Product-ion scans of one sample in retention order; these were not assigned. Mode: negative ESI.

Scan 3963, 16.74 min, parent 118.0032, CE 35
"m/z","Abund"
"118.003","100"
"94.992","4"
"78.957","1"
"74.031","2"
"74.023","1"
"73.028","1"
"70.076","1"
"65.997","8"
"55.029","1"

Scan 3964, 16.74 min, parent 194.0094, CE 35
"m/z","Abund"
"194.009","100"
"166.014","4"
"164.012","3"
"149.993","3"
"142.003","2"
"140.012","2"
"124.014","2"
"124.003","4"
"102.008","36"
"65.997","80"

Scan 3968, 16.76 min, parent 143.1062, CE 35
"m/z","Abund"
"143.106","100"
"125.059","2"
"116.024","1"
"115.086","1"
"115.039","1"
"100.075","1"
"100.003","5"
"99.924","3"
"99.080","2"
"99.044","6"
"97.064","1"
"89.013","1"
"87.043","1"
"85.028","1"
"83.049","2"
"76.989","1"
"74.023","1"
"73.028","3"
"71.049","1"
"59.012","1"

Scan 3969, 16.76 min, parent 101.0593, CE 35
"m/z","Abund"
"101.059","100"
"99.041","2"
"73.995","1"
"73.039","1"
"73.028","1"
"72.992","1"
"60.992","32"
"60.008","1"
"58.028","2"
"57.033","1"
"56.994","20"

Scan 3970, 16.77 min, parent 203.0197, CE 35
"m/z","Abund"
"203.020","4"
"185.994","3"
"177.013","2"
"176.009","100"
"160.014","9"
"148.998","22"
"148.014","4"
"133.003","34"
"132.019","6"
"121.003","30"
"105.008","12"
"89.013","10"
"77.013","24"
"65.997","3"

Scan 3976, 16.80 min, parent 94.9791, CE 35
"m/z","Abund"
"94.979","68"
"76.969","100"

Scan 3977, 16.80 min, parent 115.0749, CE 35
"m/z","Abund"
"115.075","100"
"98.023","2"
"97.039","1"
"97.028","3"
"88.039","1"
"87.055","2"
"74.992","2"
"74.023","3"
"72.044","3"
"71.049","24"
"71.012","2"
"59.012","4"
"58.028","1"

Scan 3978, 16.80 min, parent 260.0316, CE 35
"m/z","Abund"
"260.033","3"
"217.026","39"
"190.014","100"

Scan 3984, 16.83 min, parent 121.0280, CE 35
"m/z","Abund"
"121.028","100"
"94.992","34"
"94.028","8"
"93.045","1"
"93.033","5"
"66.033","2"
"65.997","16"

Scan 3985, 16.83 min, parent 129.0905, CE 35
"m/z","Abund"
"129.091","100"
"112.988","1"
"112.039","2"
"111.044","5"
"101.070","2"
"88.039","7"
"86.059","3"
"85.064","8"
"85.028","4"
"84.955","1"
"83.049","4"
"73.028","1"
"71.012","1"
"65.997","1"
"59.012","10"
"58.028","2"
"57.033","4"

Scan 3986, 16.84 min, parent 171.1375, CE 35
"m/z","Abund"
"171.138","100"
"153.090","2"
"145.013","2"
"145.003","2"
"144.019","9"
"142.964","1"
"127.111","7"
"127.075","8"
"125.096","1"
"116.024","2"
"111.080","1"
"109.064","1"
"101.059","1"
"100.986","1"
"100.125","1"
"99.080","1"
"96.958","3"
"89.013","1"
"84.007","1"
"83.049","1"
"73.028","1"
"71.049","1"
"65.997","1"
"59.012","2"

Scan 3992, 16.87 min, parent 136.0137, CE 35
"m/z","Abund"
"136.014","100"
"109.940","25"
"109.003","5"
"93.008","12"
"65.997","70"
"65.013","30"

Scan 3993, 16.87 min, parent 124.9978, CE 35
"m/z","Abund"
"124.998","100"
"107.053","1"
"81.008","2"
"60.009","1"

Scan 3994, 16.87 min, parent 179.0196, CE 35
"m/z","Abund"
"179.022","8"
"161.993","4"
"152.008","5"
"136.014","54"
"110.006","2"
"109.003","81"
"108.019","18"
"93.008","5"
"65.997","54"
"65.013","100"

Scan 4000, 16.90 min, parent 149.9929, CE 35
"m/z","Abund"
"149.993","100"
"143.978","2"
"136.015","2"
"133.997","3"
"121.998","14"
"109.003","2"
"108.018","2"
"106.003","78"
"97.987","3"
"65.997","2"

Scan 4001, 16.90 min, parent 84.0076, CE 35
"m/z","Abund"
"84.007","100"
"74.533","25"
"73.391","24"
"62.350","21"
"58.084","25"
"57.346","23"
"56.963","26"

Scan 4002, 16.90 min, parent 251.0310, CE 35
"m/z","Abund"
"251.031","12"
"232.936","6"
"214.925","23"
"208.026","7"
"207.041","2"
"206.009","40"
"181.007","6"
"180.030","100"
"180.004","3"
"165.019","5"
"153.019","10"
"126.008","3"

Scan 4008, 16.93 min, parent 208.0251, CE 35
"m/z","Abund"
"208.025","100"
"206.010","3"
"190.014","1"
"181.015","1"
"180.030","17"
"179.022","27"
"165.019","6"
"153.019","16"
"126.008","5"

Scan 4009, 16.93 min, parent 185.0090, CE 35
"m/z","Abund"
"185.009","100"
"157.998","19"
"157.014","3"
"142.022","2"
"142.003","7"
"141.127","1"
"141.090","7"
"141.019","9"
"140.976","3"
"136.948","1"
"135.944","39"
"130.003","6"
"123.080","1"
"122.966","4"
"118.003","2"
"115.012","1"
"114.008","27"
"113.059","1"
"109.940","1"
"102.008","18"
"97.065","2"
"90.008","1"
"89.013","3"
"65.997","14"
"65.013","39"
"60.992","6"

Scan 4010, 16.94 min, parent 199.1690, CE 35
"m/z","Abund"
"199.169","100"
"183.003","1"
"181.998","20"
"181.086","1"
"173.009","2"
"172.026","2"
"172.013","2"
"155.143","1"
"155.106","2"
"155.034","1"
"154.958","4"
"154.003","4"
"137.096","1"
"129.019","1"
"128.023","1"
"126.137","1"
"126.008","5"
"118.030","1"
"117.008","1"
"116.023","1"
"102.008","3"
"101.013","1"
"81.916","1"
"78.957","2"
"55.082","1"

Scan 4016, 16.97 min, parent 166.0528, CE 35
"m/z","Abund"
"166.053","100"
"97.003","1"
"90.008","1"
"80.964","3"
"79.956","32"
"68.994","1"

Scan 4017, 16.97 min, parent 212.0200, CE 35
"m/z","Abund"
"212.020","47"
"185.009","100"
"169.014","7"
"155.011","2"
"145.014","3"
"142.003","5"
"139.016","12"
"118.003","4"
"115.016","3"
"114.008","7"
"88.005","6"
"65.997","5"
"65.013","2"

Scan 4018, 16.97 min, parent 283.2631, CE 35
"m/z","Abund"
"283.263","100"
"256.038","4"
"229.026","1"
"190.014","1"
"166.054","1"
"135.943","1"

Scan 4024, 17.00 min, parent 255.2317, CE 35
"m/z","Abund"
"255.232","100"
"236.907","1"

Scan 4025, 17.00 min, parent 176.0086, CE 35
"m/z","Abund"
"176.009","100"
"167.993","7"
"158.924","3"
"149.982","4"
"148.998","34"
"148.013","2"
"133.003","5"
"122.007","2"
"121.987","3"
"121.003","73"
"105.992","3"
"105.008","8"
"104.024","2"
"90.008","13"
"78.958","11"
"77.013","47"
"65.997","9"

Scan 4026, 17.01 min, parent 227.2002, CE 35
"m/z","Abund"
"227.201","100"
"201.006","4"
"200.008","2"
"199.025","2"
"198.017","1"
"185.009","1"
"184.024","2"
"183.137","1"
"183.101","1"
"183.029","2"
"181.999","1"
"180.816","1"
"179.067","1"
"172.014","3"
"157.998","2"
"157.014","1"
"156.030","2"
"155.010","1"
"140.008","1"
"137.939","2"
"136.014","1"
"135.029","1"
"128.939","3"
"128.024","2"
"125.877","1"
"114.934","1"
"102.008","2"
"101.928","1"
"73.028","1"
"65.919","1"

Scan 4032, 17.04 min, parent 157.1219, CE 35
"m/z","Abund"
"157.122","100"
"139.075","1"
"130.003","2"
"113.096","1"
"113.059","2"
"102.008","8"
"90.970","5"

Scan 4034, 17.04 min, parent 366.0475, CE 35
"m/z","Abund"
"366.048","89"
"349.021","24"
"339.036","5"
"324.027","3"
"323.042","27"
"322.059","28"
"321.028","5"
"306.015","3"
"305.032","4"
"296.030","3"
"295.047","73"
"280.036","3"
"278.022","4"
"268.036","5"
"246.053","7"
"206.010","8"
"205.025","17"
"190.014","10"
"185.009","2"
"180.030","100"
"179.022","4"
"165.020","4"
"153.019","3"

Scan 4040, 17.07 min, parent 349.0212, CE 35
"m/z","Abund"
"349.020","28"
"321.027","11"
"294.016","24"
"293.032","15"
"266.021","11"
"241.026","2"
"217.026","2"
"206.010","4"
"190.014","8"
"165.019","100"
"157.014","5"

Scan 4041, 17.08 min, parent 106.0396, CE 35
"m/z","Abund"
"106.039","100"
"82.063","6"
"65.072","5"
"65.013","26"
"64.018","6"

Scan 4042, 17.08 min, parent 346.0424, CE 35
"m/z","Abund"
"319.031","11"
"286.011","6"
"276.026","100"
"260.033","5"
"232.036","3"
"206.010","40"
"205.025","6"
"190.014","20"
"180.030","6"
"179.023","2"
"166.053","5"

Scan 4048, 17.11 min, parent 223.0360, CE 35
"m/z","Abund"
"223.036","23"
"206.010","28"
"196.025","3"
"180.030","100"
"179.022","3"
"168.030","5"
"156.942","4"
"153.019","34"
"126.008","7"

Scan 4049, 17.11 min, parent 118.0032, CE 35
"m/z","Abund"
"118.003","100"
"95.951","1"
"94.991","4"
"78.957","1"
"74.031","2"
"73.028","1"
"65.997","9"
"60.944","1"

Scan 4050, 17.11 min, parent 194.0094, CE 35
"m/z","Abund"
"194.009","100"
"176.927","2"
"167.009","1"
"166.014","6"
"164.011","3"
"154.958","2"
"151.013","2"
"149.993","3"
"142.003","2"
"140.011","2"
"124.014","2"
"124.002","3"
"118.003","2"
"102.008","30"
"96.007","2"
"90.008","2"
"65.997","67"

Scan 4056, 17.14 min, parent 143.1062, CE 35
"m/z","Abund"
"143.106","100"
"125.059","2"
"115.039","1"
"102.055","1"
"100.075","1"
"100.003","3"
"99.924","2"
"99.080","2"
"99.044","6"
"97.065","1"
"89.013","1"
"83.049","2"
"73.028","2"
"71.048","1"
"71.012","1"
"59.012","1"

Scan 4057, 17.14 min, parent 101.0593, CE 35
"m/z","Abund"
"101.059","100"
"99.041","2"
"73.995","1"
"73.028","1"
"72.992","1"
"60.992","29"
"60.008","1"
"58.028","2"
"57.033","1"
"56.994","21"

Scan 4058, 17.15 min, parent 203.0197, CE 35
"m/z","Abund"
"203.019","4"
"177.012","2"
"176.009","100"
"160.014","11"
"148.998","22"
"148.014","4"
"133.003","35"
"132.019","5"
"121.003","31"
"117.008","2"
"116.024","3"
"105.008","12"
"89.013","8"
"77.013","23"
"65.997","3"

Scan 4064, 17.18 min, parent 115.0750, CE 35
"m/z","Abund"
"115.075","100"
"98.023","2"
"97.028","3"
"93.087","1"
"89.013","1"
"88.039","1"
"87.055","1"
"74.992","3"
"74.023","3"
"73.039","1"
"72.052","1"
"72.044","2"
"71.049","26"
"71.012","2"
"59.012","6"

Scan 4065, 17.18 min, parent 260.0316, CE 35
"m/z","Abund"
"260.032","3"
"217.026","39"
"190.015","100"

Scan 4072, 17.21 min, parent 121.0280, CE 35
"m/z","Abund"
"121.028","100"
"94.992","37"
"94.028","6"
"93.033","5"
"76.038","1"
"66.033","1"
"65.997","18"

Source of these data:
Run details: blank or medium control
